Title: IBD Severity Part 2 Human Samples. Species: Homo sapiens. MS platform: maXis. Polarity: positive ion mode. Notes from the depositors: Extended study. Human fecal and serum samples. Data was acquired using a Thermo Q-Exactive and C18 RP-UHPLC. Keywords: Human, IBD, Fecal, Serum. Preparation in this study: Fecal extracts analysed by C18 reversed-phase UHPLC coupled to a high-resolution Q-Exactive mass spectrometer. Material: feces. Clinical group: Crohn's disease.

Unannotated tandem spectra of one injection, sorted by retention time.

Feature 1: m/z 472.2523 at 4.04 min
m/z | 相対強度
95.0630 | 24
110.0699 | 34
124.0751 | 55
166.0835 | 35
168.0625 | 92
180.1011 | 1000
181.1054 | 103
303.1690 | 203
313.1595 | 20
328.1093 | 35
329.2147 | 23
346.1298 | 50
347.1572 | 151
348.1621 | 43
469.3106 | 57

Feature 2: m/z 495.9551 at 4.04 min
m/z | 相対強度
81.0309 | 70
83.0486 | 67
86.0955 | 63
87.0458 | 99
89.0595 | 252
90.9748 | 74
99.0420 | 70
133.0843 | 285
138.0576 | 53
148.1096 | 71
177.1128 | 67
180.1024 | 230
184.0709 | 194
202.0786 | 134
203.0875 | 99
287.1512 | 114
291.1633 | 73
303.1724 | 67
326.1546 | 90
349.1784 | 90
374.2150 | 70
393.2052 | 58
437.2360 | 73
475.3822 | 79
482.2619 | 75
494.2248 | 1000

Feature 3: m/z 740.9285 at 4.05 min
m/z | 相対強度
87.0458 | 208
89.0586 | 562
95.0500 | 123
109.0321 | 162
113.0634 | 188
133.0858 | 1000
157.0824 | 105
175.1037 | 164
177.1108 | 549
180.1083 | 128
221.1392 | 280
239.1485 | 114
243.1200 | 170
263.1490 | 116
283.1774 | 141
287.1497 | 296
301.1593 | 105
303.1706 | 200
353.2001 | 112
371.2271 | 233
375.2033 | 110
507.2701 | 135
547.3233 | 105
605.4007 | 153
738.4883 | 144

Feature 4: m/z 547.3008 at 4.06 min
m/z | 相対強度
89.0593 | 471
115.0513 | 175
120.0775 | 255
133.0875 | 332
166.0857 | 375
177.1167 | 292
325.1569 | 175
338.1744 | 194
349.1873 | 188
393.2127 | 228
437.2132 | 231
481.2537 | 203
508.5865 | 222
525.2853 | 206
529.2349 | 218
536.2657 | 191
545.2867 | 929
545.4410 | 175
545.6288 | 1000

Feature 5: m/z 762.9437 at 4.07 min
m/z | 相対強度
89.0597 | 181
133.0853 | 1000
140.0646 | 139
151.0975 | 127
155.0681 | 137
177.1115 | 503
201.1063 | 132
219.1267 | 96
239.1525 | 112
265.1616 | 144
269.1461 | 127
272.1462 | 132
283.1736 | 166
313.1626 | 127
415.2554 | 117
419.2270 | 161
525.2866 | 106
584.0318 | 112
644.0078 | 416
650.7661 | 96
673.5375 | 96

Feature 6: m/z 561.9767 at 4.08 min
m/z | 相対強度
89.0588 | 289
219.1190 | 123
269.1183 | 136
303.1712 | 147
305.1495 | 107
305.1820 | 139
349.1826 | 239
359.6634 | 109
417.1676 | 116
418.0276 | 130
428.2054 | 116
437.2404 | 107
442.8419 | 145
481.2583 | 147
494.7400 | 128
522.9080 | 103
523.2576 | 134
525.2888 | 118
559.1423 | 137
559.9632 | 1000
560.2925 | 340

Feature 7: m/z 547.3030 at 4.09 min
m/z | 相対強度
84.0816 | 147
89.0599 | 232
133.0851 | 682
180.1003 | 122
221.1388 | 239
283.1715 | 165
291.1642 | 144
303.1721 | 246
371.1792 | 135
394.2281 | 113
433.2034 | 127
437.2456 | 260
481.2635 | 294
503.0631 | 111
527.2549 | 108
530.2170 | 127
535.1182 | 108
545.2836 | 1000
545.6163 | 603

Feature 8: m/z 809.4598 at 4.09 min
m/z | 相対強度
133.0841 | 914
177.1143 | 358
437.2339 | 247
551.3066 | 278
798.9459 | 225
806.4280 | 654
806.9333 | 1000
807.4449 | 568
807.9310 | 216

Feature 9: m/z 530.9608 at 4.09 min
m/z | 相対強度
81.0335 | 323
84.0788 | 446
89.0577 | 1000
109.0639 | 344
133.0805 | 420
177.1170 | 591
217.1036 | 688
221.1328 | 409
305.1557 | 425
321.6813 | 344
324.1433 | 366
330.9161 | 312
354.2178 | 349
392.8767 | 333
393.2064 | 624
437.2138 | 570
471.2267 | 307
477.9445 | 414
481.2647 | 543
505.1693 | 387
506.2541 | 355
525.2808 | 511

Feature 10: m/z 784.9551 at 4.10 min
m/z | 相対強度
89.0596 | 202
131.0719 | 232
133.0862 | 1000
134.0861 | 295
177.1138 | 292
197.1128 | 202
239.1524 | 310
291.1656 | 220
303.1689 | 491
327.2000 | 370
507.2992 | 193
525.2864 | 181
625.4042 | 184
708.3323 | 211
722.7824 | 199

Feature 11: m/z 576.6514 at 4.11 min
m/z | 相対強度
163.0572 | 66
177.1159 | 94
237.1262 | 73
291.1732 | 90
303.1778 | 68
518.4953 | 61
567.2931 | 89
574.6350 | 429
574.9663 | 178
576.6457 | 1000

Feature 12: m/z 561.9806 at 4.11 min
m/z | 相対強度
89.0602 | 408
133.0865 | 501
137.0583 | 182
138.0623 | 226
199.0983 | 163
227.1050 | 204
283.1745 | 174
288.0800 | 168
288.9231 | 372
301.1569 | 240
304.1696 | 198
349.1772 | 333
419.2279 | 174
437.2399 | 342
481.2609 | 526
490.1949 | 165
496.1141 | 165
525.2770 | 209
547.9390 | 231
559.2756 | 226
559.9659 | 774
560.2945 | 1000

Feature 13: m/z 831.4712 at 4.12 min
m/z | 相対強度
89.0576 | 299
133.0861 | 299
177.1121 | 158
180.1030 | 155
303.1700 | 1000
304.1613 | 141
528.1823 | 275
530.1915 | 261
551.2817 | 184
560.2111 | 158
644.0129 | 191
722.6422 | 160
828.4492 | 225
828.9550 | 160
829.3326 | 151
829.4623 | 213

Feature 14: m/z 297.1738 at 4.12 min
m/z | 相対強度
83.0862 | 95
84.9572 | 93
93.0695 | 128
96.0798 | 406
110.0606 | 497
121.0908 | 113
124.0757 | 1000
125.0833 | 480
126.0902 | 128
136.0757 | 427
164.0685 | 458
180.1034 | 161
181.0963 | 88
182.0820 | 80
211.1221 | 499
212.1243 | 93
225.1355 | 102
252.8957 | 91
265.1366 | 94
271.1398 | 80
282.1391 | 131
283.1462 | 207
284.1411 | 94
285.1594 | 516
286.1605 | 139

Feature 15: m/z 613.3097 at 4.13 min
m/z | 相対強度
86.0975 | 29
202.0857 | 127
269.1440 | 28
279.1430 | 24
303.1414 | 27
313.1518 | 92
314.1525 | 30
321.1664 | 55
322.1668 | 33
325.1536 | 143
343.1629 | 126
344.1678 | 50
347.1347 | 34
365.1450 | 1000
366.1509 | 307
367.1573 | 58
399.1208 | 30
446.2464 | 62
467.2402 | 37
489.2259 | 39
490.2338 | 334
491.2318 | 120
492.2530 | 33
493.2505 | 34
506.1951 | 51
524.1895 | 30
569.3175 | 62
591.3126 | 51

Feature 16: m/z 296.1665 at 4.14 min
m/z | 相対強度
84.9594 | 64
89.8824 | 56
96.0825 | 60
106.0656 | 129
110.0600 | 401
124.0751 | 1000
125.0837 | 546
126.0897 | 78
159.0975 | 56
164.0696 | 399
166.0838 | 66
180.1025 | 101
186.9230 | 60
197.1101 | 64
211.1226 | 126
225.1380 | 77
268.1350 | 56
271.1494 | 66
283.1428 | 136
285.1598 | 503
286.1666 | 109

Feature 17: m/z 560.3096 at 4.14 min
m/z | 相対強度
89.0580 | 371
131.0783 | 366
133.0859 | 732
180.0954 | 551
217.1022 | 495
243.1199 | 325
349.1823 | 314
437.2291 | 557
442.3919 | 335
470.2487 | 417
481.2564 | 613
525.2845 | 1000

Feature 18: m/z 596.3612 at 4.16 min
m/z | 相対強度
343.1647 | 396
344.1719 | 1000
345.1744 | 424
346.1777 | 73
467.2343 | 24
468.2461 | 142
469.2546 | 175
470.2634 | 198
471.2643 | 46
593.3303 | 236
594.3340 | 96

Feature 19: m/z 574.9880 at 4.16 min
m/z | 相対強度
80.9519 | 315
89.0593 | 1000
116.0696 | 324
133.0836 | 470
177.1096 | 315
221.1376 | 418
261.1326 | 324
426.2181 | 272
481.2600 | 409
526.2732 | 296
529.9432 | 272
537.7970 | 333
569.3157 | 362
573.2504 | 300

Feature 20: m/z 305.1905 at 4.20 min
m/z | 相対強度
120.0801 | 166
121.0872 | 147
162.0906 | 70
180.1016 | 1000
181.1055 | 108

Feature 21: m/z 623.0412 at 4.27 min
m/z | 相対強度
289.9431 | 46
291.9399 | 38
331.9562 | 62
351.9580 | 64
353.9566 | 43
393.9707 | 165
413.9787 | 98
415.9711 | 129
416.9593 | 39
455.9887 | 162
457.9835 | 47
475.9932 | 169
477.9899 | 284
478.9820 | 41
540.0056 | 971
541.0099 | 87
558.0156 | 273
623.0329 | 1000

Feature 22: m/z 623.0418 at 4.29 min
m/z | 相対強度
180.1008 | 40
289.9450 | 39
311.9479 | 42
331.9521 | 65
351.9607 | 61
393.9697 | 216
395.9663 | 46
413.9773 | 95
415.9704 | 117
455.9905 | 130
457.9848 | 50
475.9901 | 181
477.9893 | 317
478.9847 | 42
540.0066 | 1000
541.0091 | 97
558.0179 | 230
559.0258 | 38

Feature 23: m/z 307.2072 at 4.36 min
m/z | 相対強度
79.0545 | 45
83.0841 | 45
107.0722 | 45
109.0882 | 43
120.0792 | 42
122.0963 | 1000
123.1003 | 64
126.0955 | 43
136.1111 | 83
136.9993 | 43
162.0892 | 75
164.1085 | 135
180.1022 | 114
181.1073 | 104
182.1173 | 392
239.9379 | 50
247.1753 | 45
305.1535 | 49

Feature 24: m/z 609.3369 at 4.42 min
m/z | 相対強度
124.0744 | 92
180.1018 | 1000
181.1049 | 76
301.1520 | 55
303.1705 | 504
304.1751 | 103
317.1434 | 55
342.1879 | 41
347.1623 | 72
348.1665 | 40
470.8633 | 38
482.2275 | 68
484.2404 | 69

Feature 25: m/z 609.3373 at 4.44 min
m/z | 相対強度
124.0750 | 66
138.0916 | 43
164.0726 | 63
166.0822 | 41
180.1016 | 1000
180.1581 | 42
181.1019 | 170
182.0805 | 75
287.1418 | 39
303.1303 | 50
303.1686 | 918
304.1738 | 203
317.1471 | 111
318.1525 | 44
343.1723 | 55
357.1840 | 62
359.1834 | 36
411.2173 | 42
429.2345 | 37
484.2415 | 151
485.2477 | 51
487.2997 | 37

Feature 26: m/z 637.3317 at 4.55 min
m/z | 相対強度
158.9651 | 45
168.0659 | 36
180.1018 | 1000
181.1020 | 98
303.1700 | 637
304.1783 | 79
329.1400 | 41
331.1589 | 39
343.1653 | 230
344.1657 | 91
347.1605 | 312
348.1649 | 156
430.2040 | 34
434.8602 | 39
468.2462 | 81
469.2514 | 43
512.2266 | 59
622.0228 | 40

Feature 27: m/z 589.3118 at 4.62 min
m/z | 相対強度
297.1410 | 20
299.1364 | 79
300.1434 | 26
333.1868 | 31
334.1952 | 25
343.1647 | 157
344.1668 | 45
346.1914 | 72
347.1967 | 53
348.2077 | 238
349.2088 | 21
385.2133 | 27
392.1950 | 147
393.2021 | 35
405.2021 | 72
406.2126 | 206
407.2159 | 44
421.2362 | 190
422.2375 | 54
447.2170 | 73
464.2184 | 1000
465.2245 | 742
466.2335 | 450
467.2346 | 135
468.2362 | 28
493.1916 | 20

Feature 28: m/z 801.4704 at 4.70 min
m/z | 相対強度
180.1001 | 96
209.1273 | 120
291.1732 | 80
301.1584 | 43
303.1708 | 1000
304.1734 | 123
343.1725 | 39
374.2097 | 143
375.2154 | 56
387.2172 | 186
388.2197 | 45
499.2917 | 302
500.2887 | 78
509.2711 | 59
511.2922 | 953
512.2928 | 280
676.3698 | 136
677.3750 | 56

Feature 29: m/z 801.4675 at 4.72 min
m/z | 相対強度
148.1125 | 69
165.1409 | 29
180.1024 | 139
209.1272 | 149
210.1376 | 27
291.1689 | 89
292.1729 | 23
303.1702 | 971
304.1724 | 245
305.1761 | 33
374.2078 | 187
375.2107 | 53
386.2089 | 25
387.2149 | 169
388.2203 | 60
499.2899 | 266
500.2924 | 85
501.3002 | 20
511.2928 | 1000
512.2942 | 284
513.2938 | 43
593.3390 | 20
676.3668 | 99
677.3683 | 33

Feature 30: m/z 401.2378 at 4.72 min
m/z | 相対強度
121.0872 | 60
122.0945 | 25
124.0752 | 118
126.0917 | 27
138.0909 | 29
148.1117 | 291
149.1136 | 26
166.0863 | 726
167.0894 | 79
168.0995 | 41
180.1015 | 1000
181.1047 | 111
192.1001 | 33
209.1277 | 42
232.1550 | 70
244.1391 | 35
254.1497 | 194
257.1298 | 41
276.1467 | 253
291.1713 | 89
303.1697 | 252
304.1738 | 65
329.1829 | 54
342.1958 | 26
374.2079 | 241
375.2084 | 41
387.2165 | 524
388.2198 | 95

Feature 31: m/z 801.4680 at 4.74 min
m/z | 相対強度
148.1117 | 121
165.1385 | 25
166.0879 | 20
180.1018 | 215
181.1059 | 26
209.1277 | 167
210.1307 | 23
291.1691 | 97
303.1699 | 992
304.1725 | 193
305.1785 | 25
374.2070 | 183
375.2076 | 43
386.2053 | 22
387.2147 | 216
388.2178 | 43
499.2901 | 289
500.2948 | 76
511.2912 | 1000
512.2951 | 310
513.2975 | 58
676.3688 | 113
677.3725 | 61

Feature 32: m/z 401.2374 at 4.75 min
m/z | 相対強度
121.0882 | 49
124.0754 | 144
126.0906 | 63
148.1116 | 188
165.1379 | 32
166.0857 | 693
167.0894 | 111
168.1024 | 26
180.1013 | 1000
181.1056 | 143
192.1035 | 23
209.1285 | 25
232.1461 | 38
254.1500 | 169
276.1459 | 292
291.1720 | 48
303.1702 | 242
304.1734 | 46
314.1884 | 31
329.1892 | 36
330.1904 | 22
342.1944 | 42
374.2076 | 178
375.2136 | 50
387.2149 | 452
388.2188 | 126

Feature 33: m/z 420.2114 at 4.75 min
m/z | 相対強度
120.0821 | 48
124.0763 | 183
130.0623 | 48
166.0860 | 1000
167.0941 | 128
180.1019 | 942
181.1063 | 79
204.0338 | 46
294.1372 | 74
303.1691 | 291
329.1176 | 152
330.1151 | 51
341.1167 | 57
347.1266 | 298
348.1254 | 90
353.1535 | 47
357.6647 | 74
358.1545 | 79
359.1238 | 67
365.1393 | 194
366.6735 | 47
377.1361 | 278
385.4566 | 48
387.2175 | 57
397.1528 | 67
398.1497 | 51
414.1671 | 69
418.2752 | 88

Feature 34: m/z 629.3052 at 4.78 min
m/z | 相対強度
121.0882 | 39
124.0770 | 74
148.1118 | 240
180.1016 | 837
181.1059 | 156
182.1141 | 43
202.0831 | 46
207.1173 | 37
209.1285 | 135
230.1083 | 40
291.1688 | 48
303.1694 | 1000
304.1748 | 217
313.1556 | 44
325.1556 | 44
327.1321 | 50
328.1357 | 44
338.1848 | 187
339.1887 | 43
355.1190 | 35
374.2058 | 335
375.2153 | 40
388.2307 | 55
459.6562 | 33
511.2899 | 56
570.3026 | 35

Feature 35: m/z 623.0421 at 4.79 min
m/z | 相対強度
180.1017 | 75
287.9494 | 51
303.1685 | 57
331.9572 | 82
351.9590 | 52
393.9686 | 157
413.9756 | 113
415.9731 | 124
455.9878 | 195
457.9889 | 79
475.9930 | 266
477.9880 | 414
540.0068 | 1000
541.0080 | 130
558.0168 | 332
559.0161 | 50

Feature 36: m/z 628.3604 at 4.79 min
m/z | 相対強度
124.0779 | 49
144.0680 | 43
148.1119 | 156
180.1016 | 945
181.1033 | 44
202.0809 | 80
209.1283 | 113
210.1307 | 49
293.1708 | 54
303.1691 | 1000
304.1731 | 133
305.1718 | 54
306.1915 | 52
325.1492 | 77
327.1350 | 78
338.1804 | 244
339.1886 | 121
374.2083 | 310
375.2141 | 69
386.2140 | 47
387.2191 | 42
503.2650 | 83
504.2628 | 44
509.3272 | 46
511.2929 | 49
625.0432 | 57

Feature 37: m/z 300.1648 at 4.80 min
m/z | 相対強度
106.0646 | 57
120.0811 | 59
121.0865 | 78
124.0762 | 174
134.0965 | 56
148.0749 | 122
166.0851 | 75
174.0917 | 82
180.1015 | 61
183.1053 | 61
185.1139 | 68
186.1159 | 55
187.1205 | 74
198.1281 | 86
200.0968 | 83
201.1379 | 100
213.1013 | 188
214.1088 | 122
215.1179 | 403
215.1542 | 98
226.1230 | 106
227.1176 | 92
228.1265 | 308
229.1325 | 164
230.1429 | 177
243.1496 | 1000
246.1372 | 59
257.1638 | 64

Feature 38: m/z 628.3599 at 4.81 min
m/z | 相対強度
84.0808 | 47
124.0776 | 70
130.0660 | 75
148.1116 | 200
165.1394 | 27
180.1026 | 1000
181.1046 | 91
199.1299 | 26
209.1276 | 88
286.1469 | 26
291.1656 | 33
293.1641 | 26
295.1371 | 31
303.1703 | 797
304.1754 | 130
305.1827 | 31
325.1526 | 101
338.1849 | 317
339.1900 | 57
340.1926 | 38
361.6859 | 26
374.2057 | 452
375.2108 | 69
387.2173 | 84
388.2205 | 30
410.8888 | 30
511.2880 | 32
525.2240 | 27

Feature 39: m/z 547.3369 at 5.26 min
m/z | 相対強度
81.0710 | 33
124.0741 | 163
134.0962 | 183
135.1019 | 37
164.0678 | 58
166.0163 | 34
180.1025 | 1000
181.1045 | 100
243.1492 | 50
255.1508 | 120
257.1660 | 148
258.1685 | 61
272.1444 | 72
297.1599 | 328
298.1649 | 65
299.1633 | 48
303.1709 | 254
304.1695 | 92
420.2281 | 44
421.2305 | 51
422.2461 | 190
423.2455 | 32
509.2008 | 30
545.3297 | 30

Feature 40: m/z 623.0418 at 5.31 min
m/z | 相対強度
125.9901 | 48
289.9447 | 54
290.9277 | 54
331.9543 | 83
393.9690 | 120
413.9767 | 87
415.9711 | 78
455.9875 | 186
457.9885 | 61
475.9952 | 149
477.9905 | 344
540.0067 | 1000
541.0101 | 118
558.0164 | 323

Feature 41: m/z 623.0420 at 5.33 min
m/z | 相対強度
331.9556 | 51
351.9623 | 53
373.9638 | 53
393.9706 | 166
413.9774 | 85
415.9743 | 85
455.9870 | 226
475.9935 | 95
477.9887 | 447
540.0062 | 1000
541.0065 | 130
558.0171 | 268

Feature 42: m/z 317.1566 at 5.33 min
m/z | 相対強度
110.0959 | 33
121.0937 | 65
124.0740 | 49
134.0977 | 45
180.1026 | 1000
181.1045 | 214
192.0341 | 36
204.0326 | 151
206.0509 | 150
222.0410 | 130
224.0634 | 160
225.0693 | 44
240.0530 | 135
242.0716 | 58
303.1706 | 58

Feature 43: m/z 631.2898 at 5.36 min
m/z | 相対強度
58.9609 | 41
180.1030 | 237
303.1697 | 73
329.1187 | 507
330.1255 | 40
331.1316 | 60
347.1277 | 615
348.1297 | 194
349.1397 | 76
359.1295 | 105
365.1391 | 812
366.1410 | 109
367.1560 | 66
377.1401 | 69
387.1920 | 38
400.1255 | 58
401.1344 | 69
403.1492 | 45
452.1853 | 237
453.1891 | 51
454.2015 | 82
455.2163 | 39
506.1942 | 248
507.2076 | 75
508.2138 | 456
509.2133 | 62
524.2118 | 47
631.2823 | 1000

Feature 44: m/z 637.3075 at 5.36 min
m/z | 相対強度
181.1034 | 55
224.0657 | 323
225.0703 | 78
303.1604 | 57
313.1481 | 154
314.1570 | 83
330.1221 | 53
335.1345 | 1000
336.1369 | 265
337.1509 | 60
347.1335 | 418
348.1396 | 66
365.1447 | 94
366.1404 | 85
368.1587 | 51
375.1269 | 58
387.1265 | 164
388.1329 | 82
389.1353 | 104
405.1399 | 65
492.2083 | 50
494.2166 | 49
510.2149 | 119
512.2181 | 170
513.2172 | 77
617.2853 | 118
618.2902 | 112
619.3123 | 74

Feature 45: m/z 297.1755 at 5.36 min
m/z | 相対強度
83.0870 | 47
106.0650 | 76
110.0590 | 215
120.0807 | 79
121.0898 | 50
124.0748 | 170
125.0829 | 406
126.0905 | 468
131.0719 | 700
132.0789 | 75
134.0956 | 55
136.0743 | 105
138.0869 | 59
140.0768 | 62
145.0711 | 75
154.0758 | 533
163.0777 | 67
164.0700 | 163
166.0871 | 1000
167.0882 | 173
179.0944 | 61
180.1002 | 725
181.1065 | 98
211.1222 | 60
232.9300 | 78
271.1441 | 387
285.1638 | 76

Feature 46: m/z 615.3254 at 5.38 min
m/z | 相対強度
146.0574 | 43
180.1017 | 76
190.0839 | 30
202.0831 | 515
203.0869 | 73
281.1609 | 44
282.1658 | 20
303.1689 | 95
313.1529 | 1000
314.1544 | 224
315.1646 | 54
325.1519 | 448
326.1592 | 99
347.1316 | 28
366.1536 | 22
367.1601 | 28
490.2318 | 87
491.2345 | 29

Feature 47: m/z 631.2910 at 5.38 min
m/z | 相対強度
180.1015 | 205
181.1074 | 41
303.1700 | 56
304.1698 | 37
329.1160 | 220
330.1183 | 85
341.1162 | 36
347.1281 | 601
348.1347 | 96
349.1288 | 82
365.1387 | 667
366.1433 | 180
367.1440 | 51
377.1377 | 82
385.1414 | 60
400.1349 | 71
401.1332 | 74
452.1834 | 128
453.1961 | 40
480.2139 | 35
506.1971 | 158
507.2078 | 47
508.2109 | 459
509.2081 | 81
524.2046 | 48
526.2280 | 35
587.2761 | 34
631.2817 | 1000

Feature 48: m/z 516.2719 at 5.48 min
m/z | 相対強度
119.0823 | 28
159.1145 | 29
173.1347 | 41
213.1317 | 28
213.1658 | 75
241.1972 | 62
254.2010 | 29
255.2076 | 35
309.2673 | 40
365.3187 | 122
366.3223 | 38
383.3306 | 117
429.2345 | 248
430.2324 | 101
431.2510 | 52
447.2401 | 261
448.2464 | 85
449.2551 | 50
463.2870 | 291
464.2925 | 66
465.2531 | 1000
466.2575 | 381
467.2584 | 85
475.2295 | 28
476.2372 | 32
483.2627 | 79
493.2521 | 73
496.3196 | 36

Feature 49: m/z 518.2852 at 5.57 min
m/z | 相対強度
159.1163 | 36
175.0301 | 31
395.2267 | 309
396.2294 | 78
413.2358 | 562
414.2426 | 197
415.2849 | 36
422.9424 | 32
431.2470 | 1000
432.2534 | 245
433.2560 | 79
435.2371 | 58
439.6640 | 30
449.2537 | 442
450.2627 | 143
451.2612 | 59
477.2574 | 30
495.2626 | 52
499.3488 | 32

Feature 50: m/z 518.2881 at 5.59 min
m/z | 相対強度
109.1033 | 44
259.0833 | 35
342.2673 | 38
395.2254 | 281
396.2309 | 72
413.2362 | 713
414.2402 | 215
431.2471 | 1000
432.2506 | 244
447.2412 | 35
449.2597 | 642
450.2587 | 189
452.2720 | 43
465.2550 | 39
467.2663 | 181
468.2718 | 116
473.2893 | 65
511.2615 | 37

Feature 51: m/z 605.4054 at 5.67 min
m/z | 相対強度
303.1729 | 52
309.2539 | 84
337.2479 | 59
338.2571 | 53
355.2627 | 240
356.2635 | 53
357.2721 | 72
373.2738 | 425
374.2758 | 82
391.2849 | 145
392.2489 | 51
392.2851 | 36
401.2507 | 585
401.7550 | 294
402.2535 | 99
403.2574 | 50
410.2566 | 896
410.7238 | 69
410.7607 | 704
411.2613 | 369
412.2593 | 66
413.2636 | 47
419.2605 | 41
517.8698 | 42
577.2021 | 62
595.2178 | 45
596.8983 | 38
605.3979 | 1000
